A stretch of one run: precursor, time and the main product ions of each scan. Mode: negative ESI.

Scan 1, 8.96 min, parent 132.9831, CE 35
65.0133 6
66.0027 2
66.0085 9
72.0673 2
74.9895 6
74.9925 8
91.0290 6
92.0241 3
93.0001 29
104.0831 2
106.0398 4
106.0475 2
132.9833 100

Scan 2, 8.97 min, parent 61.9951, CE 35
61.9871 100
61.9951 28

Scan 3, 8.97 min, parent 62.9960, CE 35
62.9961 100

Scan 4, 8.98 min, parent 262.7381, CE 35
78.9176 31
80.9156 17
262.7383 100

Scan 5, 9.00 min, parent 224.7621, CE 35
78.9176 3
80.9156 9
224.7623 100

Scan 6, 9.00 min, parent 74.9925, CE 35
59.9660 1
74.9926 100

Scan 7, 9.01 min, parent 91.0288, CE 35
50.0024 26
59.0126 1
59.9661 2
60.9794 1
64.0181 5
65.0133 2
69.9387 1
69.9631 1
74.9895 22
75.9609 3
91.0289 100

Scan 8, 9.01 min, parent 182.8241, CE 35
78.9177 57
80.9156 56
143.0475 1
156.0559 1
182.8243 100

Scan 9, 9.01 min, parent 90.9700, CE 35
50.0024 19
57.0546 1
59.0127 1
59.9661 3
64.0180 6
65.0132 1
74.9895 17
75.9610 3
90.9701 100

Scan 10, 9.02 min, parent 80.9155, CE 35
80.9156 100

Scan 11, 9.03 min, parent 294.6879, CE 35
78.9176 40
80.9155 21
294.6884 100

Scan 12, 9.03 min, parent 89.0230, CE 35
59.0126 3
59.9901 2
71.0127 3
74.9926 2
83.1075 2
89.0231 100

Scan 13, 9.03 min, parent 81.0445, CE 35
80.9156 100

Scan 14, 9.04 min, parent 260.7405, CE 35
78.9176 45
80.9156 12
260.7405 100

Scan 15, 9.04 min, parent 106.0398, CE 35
59.9952 2
64.0180 11
65.0133 14
103.9189 1
106.0398 100

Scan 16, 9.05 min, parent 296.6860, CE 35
78.9176 26
80.9156 40
296.6865 100

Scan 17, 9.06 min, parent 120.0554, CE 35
65.0133 3
79.0289 4
80.9155 13
82.0822 2
120.0555 100

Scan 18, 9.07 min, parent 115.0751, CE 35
52.9080 5
59.0127 6
66.9464 7
71.0127 18
71.0490 14
73.0396 20
74.9925 18
115.0752 100

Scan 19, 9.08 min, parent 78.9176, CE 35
78.9176 100

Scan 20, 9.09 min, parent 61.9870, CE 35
61.9871 100
61.9952 30

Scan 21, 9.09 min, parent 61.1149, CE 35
60.9919 100

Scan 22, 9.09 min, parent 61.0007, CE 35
60.9919 100

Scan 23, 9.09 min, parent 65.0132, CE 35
64.0054 2
64.9690 2
65.0133 100

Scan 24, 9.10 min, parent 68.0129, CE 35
50.0024 37
55.1725 1
61.9375 1
65.9973 2
68.0129 100

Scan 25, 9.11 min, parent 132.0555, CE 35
64.0180 8
65.0133 15
67.0289 78
77.0133 5
81.0445 21
91.0289 100
93.0001 12
94.9957 4
105.0446 21
132.0556 83

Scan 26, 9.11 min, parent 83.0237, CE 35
65.0132 1
66.9580 1
83.0238 100

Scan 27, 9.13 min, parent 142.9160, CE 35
57.9246 41
68.0339 44
70.9993 48
80.9154 100

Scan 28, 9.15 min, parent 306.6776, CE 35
78.9176 38
80.9156 73
202.8202 11
220.2775 2
306.6778 100

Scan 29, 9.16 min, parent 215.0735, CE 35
65.9570 11
66.9648 22
78.9176 3
80.9157 1
92.0493 3
93.0527 3
94.0368 1
138.0385 2
139.0419 2
142.9963 3
143.9998 5
144.0080 5
147.0998 8
148.9607 1
149.1155 13
158.0074 1
159.0108 3
171.0193 1
185.0560 1
215.0736 100

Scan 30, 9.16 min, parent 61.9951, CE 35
61.9871 100
61.9951 28

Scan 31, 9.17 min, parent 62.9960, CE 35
62.9961 100

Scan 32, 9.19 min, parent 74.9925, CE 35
59.9660 1
74.9925 100

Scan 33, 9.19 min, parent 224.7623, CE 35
78.9176 2
80.9156 8
216.9577 1
224.7623 100

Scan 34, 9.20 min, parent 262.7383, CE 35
78.9176 29
80.9156 17
216.2374 1
262.7384 100

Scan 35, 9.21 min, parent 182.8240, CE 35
78.9176 56
80.9156 56
182.8241 100

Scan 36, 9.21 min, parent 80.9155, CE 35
80.9156 100

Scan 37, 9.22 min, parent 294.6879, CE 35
78.9176 40
80.9156 21
294.6885 100

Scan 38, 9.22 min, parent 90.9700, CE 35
50.0024 21
59.0729 1
59.9661 3
64.0180 3
65.0132 1
72.9319 1
72.9447 1
74.9895 17
75.9610 2
90.9701 100

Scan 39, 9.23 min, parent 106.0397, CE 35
53.0759 1
57.9855 1
59.9954 2
64.0180 10
65.0133 13
73.9147 1
74.0215 1
83.8692 1
106.0398 100

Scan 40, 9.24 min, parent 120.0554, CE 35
61.9871 2
65.0133 2
69.9839 2
73.0993 2
79.0289 4
80.9156 12
92.0432 2
93.0078 2
120.0555 100

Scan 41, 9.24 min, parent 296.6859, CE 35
78.9176 25
80.9156 39
216.2863 1
296.6864 100

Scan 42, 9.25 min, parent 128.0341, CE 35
63.0779 2
81.0650 1
82.0285 3
93.0075 2
128.0342 100

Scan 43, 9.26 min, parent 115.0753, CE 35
71.0126 15
71.0490 13
73.0394 24
74.9925 24
94.0689 8
115.0753 100

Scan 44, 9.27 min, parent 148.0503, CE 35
65.0133 34
65.9974 16
67.9161 14
74.9926 40
92.0494 32
101.0430 14
106.0399 46
127.9057 15
146.0966 43
148.0505 100

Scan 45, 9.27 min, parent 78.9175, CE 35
78.9176 100

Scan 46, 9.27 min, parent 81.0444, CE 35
80.9156 100

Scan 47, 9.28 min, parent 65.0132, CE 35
64.0055 3
64.9691 1
65.0133 100

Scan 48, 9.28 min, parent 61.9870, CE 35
61.9872 100
61.9952 28

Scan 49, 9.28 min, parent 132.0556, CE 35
50.0025 3
64.0180 6
65.0133 14
67.0289 71
72.9079 3
72.9520 3
74.9925 4
77.0133 4
81.0446 22
84.9850 4
91.0289 100
92.9999 5
105.0446 31
106.9246 3
132.0556 96

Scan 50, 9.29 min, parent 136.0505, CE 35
54.0427 4
62.9485 4
69.8989 4
72.8970 5
72.9675 5
75.8760 4
78.9176 100
96.0316 7
118.0400 6
133.8261 5
136.0508 9

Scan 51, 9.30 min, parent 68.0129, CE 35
50.0024 38
62.9649 1
65.9973 3
68.0129 100

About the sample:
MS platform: Q Exactive
Sample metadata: time: 48 hours; method: HILIC negative mode DDA; treatment: 13C7,15N-labelled homarine; material: marine particulate matter on filter; latitude and longitude as deposited: 48.15 N, 123.01 W; setting: Puget Sound seawater, 8 m depth, summer; dose: 90 nM
Dataset: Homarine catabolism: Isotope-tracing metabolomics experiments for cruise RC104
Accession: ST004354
